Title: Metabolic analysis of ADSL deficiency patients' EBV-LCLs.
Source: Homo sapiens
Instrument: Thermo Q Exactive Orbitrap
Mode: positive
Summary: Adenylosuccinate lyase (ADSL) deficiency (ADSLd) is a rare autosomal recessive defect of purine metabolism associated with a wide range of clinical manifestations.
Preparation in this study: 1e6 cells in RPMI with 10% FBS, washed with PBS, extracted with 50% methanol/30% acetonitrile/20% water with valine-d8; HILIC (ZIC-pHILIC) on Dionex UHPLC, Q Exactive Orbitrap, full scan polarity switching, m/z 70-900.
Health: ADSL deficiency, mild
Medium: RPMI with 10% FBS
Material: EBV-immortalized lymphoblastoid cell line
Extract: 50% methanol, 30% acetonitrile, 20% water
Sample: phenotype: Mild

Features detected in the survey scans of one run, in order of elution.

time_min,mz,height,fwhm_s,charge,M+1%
4.87,248.149,7.9e5,20,-,-
4.87,148.043,2.3e5,19,-,-
4.87,212.103,1.5e5,36,-,-
4.87,242.158,1.4e5,76,-,-
4.89,234.015,1.9e5,15,-,-
4.89,194.022,1.0e5,20,-,-
4.89,199.108,8.9e4,17,-,-
4.91,98.984,2.7e5,25,-,-
4.91,212.127,1.6e5,9,-,-
4.91,102.068,1.1e5,94,-,-
4.91,299.986,8.2e4,10,-,-
4.91,173.081,8.0e4,29,-,-
4.91,167.095,8.0e4,32,-,-
4.93,213.123,7.3e5,96,-,-
4.93,104.053,5.6e5,19,-,-
4.93,126.055,4.7e5,209,-,-
4.93,252.997,2.5e5,82,-,-
4.93,203.139,2.5e5,18,-,-
4.93,102.055,2.1e5,23,-,-
4.93,186.124,1.8e5,72,-,-
4.93,212.105,1.8e5,64,-,-
4.93,164.092,1.6e5,19,-,-
4.93,168.066,1.3e5,75,-,-
4.93,200.201,1.2e5,36,-,-
4.93,154.086,1.2e5,53,-,-
4.93,180.102,1.2e5,19,-,-
4.93,183.102,1.1e5,51,-,-
4.93,268.154,1.1e5,90,-,-
4.93,229.118,1.0e5,58,-,-
4.93,244.118,1.0e5,39,-,-
4.93,184.133,9.8e4,9,-,-
4.93,114.055,9.6e4,94,-,-
4.93,191.082,9.4e4,61,-,-
4.93,196.097,9.1e4,14,-,-
4.93,252.159,8.9e4,6,-,-
4.93,215.077,8.5e4,37,-,-
4.93,151.058,8.1e4,8,-,-
4.93,188.055,8.1e4,14,-,-
4.93,155.107,8.0e4,19,-,-
4.93,172.170,7.9e4,51,-,-
4.95,164.067,1.1e5,70,-,-
4.95,228.098,9.0e4,18,-,-
4.97,155.054,9.4e5,15,-,-
4.97,157.061,1.5e5,27,-,-
4.97,152.082,8.7e4,9,-,-
4.97,540.447,8.6e4,38,-,-
4.97,183.078,8.2e4,15,-,-
4.97,262.144,8.2e4,64,-,-
4.97,194.129,8.2e4,84,-,-
4.97,182.118,8.1e4,63,-,-
4.99,476.307,1.2e5,71,-,-
4.99,512.415,9.3e4,90,-,-
5.01,106.086,1.0e5,81,-,-
5.01,333.189,8.3e4,74,-,-
5.04,231.143,1.1e5,70,-,-
5.06,117.139,6.0e5,15,-,-
5.06,194.048,2.0e5,30,-,-
5.08,332.005,1.8e5,74,-,-
5.08,140.071,8.5e4,29,-,-
5.08,171.102,8.0e4,18,-,-
5.10,223.129,3.1e5,19,-,-
5.10,256.059,1.6e5,76,-,-
5.10,186.222,8.7e4,51,-,-
5.10,483.408,8.4e4,65,-,-
5.12,168.946,3.4e5,79,-,-
5.12,138.055,2.2e5,32,-,-
5.12,250.988,1.1e5,71,-,-
5.14,126.091,8.4e4,84,-,-
5.14,171.120,8.0e4,8,-,-
5.16,204.087,2.2e5,70,-,-
5.16,244.079,1.9e5,77,-,-
5.16,222.097,8.5e4,28,-,-
5.18,147.076,1.1e5,23,-,-
5.18,112.076,9.8e4,77,-,-
5.18,110.071,8.5e4,55,-,-
5.21,186.113,3.5e5,20,-,-
5.21,98.984,2.3e5,6,-,-
5.23,123.055,8.9e5,44,-,-
5.23,358.050,9.7e4,64,-,-
5.23,178.086,8.9e4,22,-,-
5.23,362.023,7.9e4,53,-,-
5.25,194.102,1.2e5,17,-,-
5.25,309.204,9.5e4,55,-,-
5.25,149.071,8.7e4,47,-,-
5.25,199.180,8.1e4,41,-,-
5.27,188.071,9.4e5,19,-,-
5.27,296.918,9.5e4,50,-,-
5.27,113.071,9.4e4,67,-,-
5.29,251.000,4.1e5,109,-,-
5.29,159.092,3.1e5,9,-,-
5.29,130.065,8.2e4,16,-,-
5.31,199.105,2.1e5,14,-,-
5.31,240.096,1.9e5,27,-,-
5.31,261.144,1.2e5,48,-,-
5.31,256.175,1.1e5,56,-,-
5.31,115.095,9.6e4,90,-,-
5.31,212.033,9.4e4,13,-,-
5.33,229.155,3.2e5,25,-,-
5.33,189.074,1.4e5,28,-,-
5.33,218.114,1.3e5,28,-,-
5.33,212.087,1.2e5,20,-,-
5.33,142.123,1.0e5,74,-,-
5.33,188.958,8.4e4,60,-,-
5.33,227.139,8.2e4,44,-,-
5.35,170.118,6.8e5,22,1,19
5.35,187.108,2.2e5,29,-,-
5.35,72.081,1.8e5,37,-,-
5.35,182.048,1.5e5,19,-,-
5.35,159.076,1.1e5,47,-,-
5.35,318.900,8.6e4,46,-,-
5.35,200.128,8.6e4,42,-,-
5.37,133.134,9.1e5,14,1,7
5.37,162.112,1.9e5,25,-,-
5.37,171.121,1.2e5,6,-,-
5.37,192.087,9.2e4,28,-,-
5.40,221.138,9.4e4,79,-,-
5.44,245.150,1.3e5,127,-,-
5.44,177.055,8.7e4,57,-,-
5.46,174.992,7.9e4,41,-,-
5.48,274.910,1.6e5,56,-,-
5.48,171.120,9.7e4,5,-,-
5.48,242.139,8.2e4,25,-,-
5.50,140.070,9.4e4,10,-,-
5.52,205.118,4.6e5,24,1,10
5.52,122.081,3.5e5,171,-,-
5.52,266.075,1.1e5,18,-,-
5.54,127.050,6.7e5,29,-,-
5.54,112.051,2.3e5,24,-,-
5.54,244.093,1.8e5,18,-,-
5.54,239.089,1.2e5,46,-,-
5.56,280.165,1.5e5,80,-,-
5.56,332.999,1.5e5,75,-,-
5.56,144.066,9.3e4,48,-,-
5.56,269.111,8.8e4,72,-,-
5.56,217.069,7.8e4,30,-,-
5.59,328.011,4.0e5,106,-,-
5.59,74.060,8.2e4,42,-,-
5.59,158.096,8.0e4,80,-,-
5.61,296.052,1.3e5,62,-,-
5.61,179.128,8.3e4,64,-,-
5.61,164.136,8.2e4,36,-,-
5.65,234.918,3.2e5,62,-,-
5.69,220.182,8.5e4,93,-,-
5.71,204.134,1.2e5,20,-,-
5.71,337.177,8.9e4,33,-,-
5.71,214.117,8.7e4,57,-,-
5.76,158.118,1.6e5,36,-,-
5.76,270.181,1.6e5,72,-,-
5.76,128.107,1.0e5,47,-,-
5.76,155.118,7.8e4,36,-,-
5.78,173.092,6.6e5,36,-,-
5.78,127.140,5.4e5,5,-,-
5.78,344.035,1.9e5,91,-,-
5.78,273.167,1.9e5,29,-,-
5.78,284.134,1.2e5,23,-,-
5.78,210.170,1.2e5,47,-,-
5.78,149.100,1.1e5,37,-,-
5.78,229.141,1.1e5,9,-,-
5.78,275.258,8.5e4,52,-,-
5.78,223.169,7.9e4,37,-,-
5.80,360.047,1.1e5,72,-,-
5.80,252.189,8.6e4,44,-,-
5.80,220.118,8.1e4,37,-,-
5.80,126.066,8.0e4,34,-,-
5.82,188.092,1.7e5,91,-,-
5.82,237.170,1.1e5,24,-,-
5.82,395.356,9.4e4,67,-,-
5.84,98.984,2.2e5,5,-,-
5.84,151.033,1.4e5,75,-,-
5.84,780.634,1.2e5,80,1,63
5.84,200.128,9.6e4,15,-,-
5.84,202.043,9.5e4,19,-,-
5.84,199.108,9.3e4,22,-,-
5.84,251.164,8.8e4,28,-,-
5.84,226.107,8.7e4,34,-,-
5.84,348.029,8.1e4,71,-,-
5.86,134.118,1.9e5,36,-,-
5.86,89.071,1.3e5,103,-,-
5.88,125.130,8.3e5,6,-,-
5.88,174.039,4.1e5,18,-,-
5.88,152.057,2.7e5,16,-,-
5.88,315.158,2.4e5,34,-,-
5.88,232.127,1.1e5,65,-,-
5.88,401.248,1.0e5,98,-,-
5.88,120.091,8.3e4,16,-,-
5.90,212.106,2.2e5,19,-,-
5.90,134.081,1.4e5,18,-,-
5.90,111.044,1.1e5,48,-,-
5.90,175.108,8.1e4,14,-,-
5.92,72.081,7.5e5,9,-,-
5.92,212.087,2.2e5,18,-,-
5.92,215.101,1.7e5,14,-,-
5.92,212.127,1.5e5,11,-,-
5.92,117.066,1.0e5,72,-,-
5.92,118.091,9.9e4,20,-,-
5.92,178.107,9.9e4,31,-,-
5.92,172.110,8.9e4,62,-,-
5.95,203.139,6.1e5,23,-,-
5.95,188.054,1.4e5,18,-,-
5.95,288.253,1.4e5,29,-,-
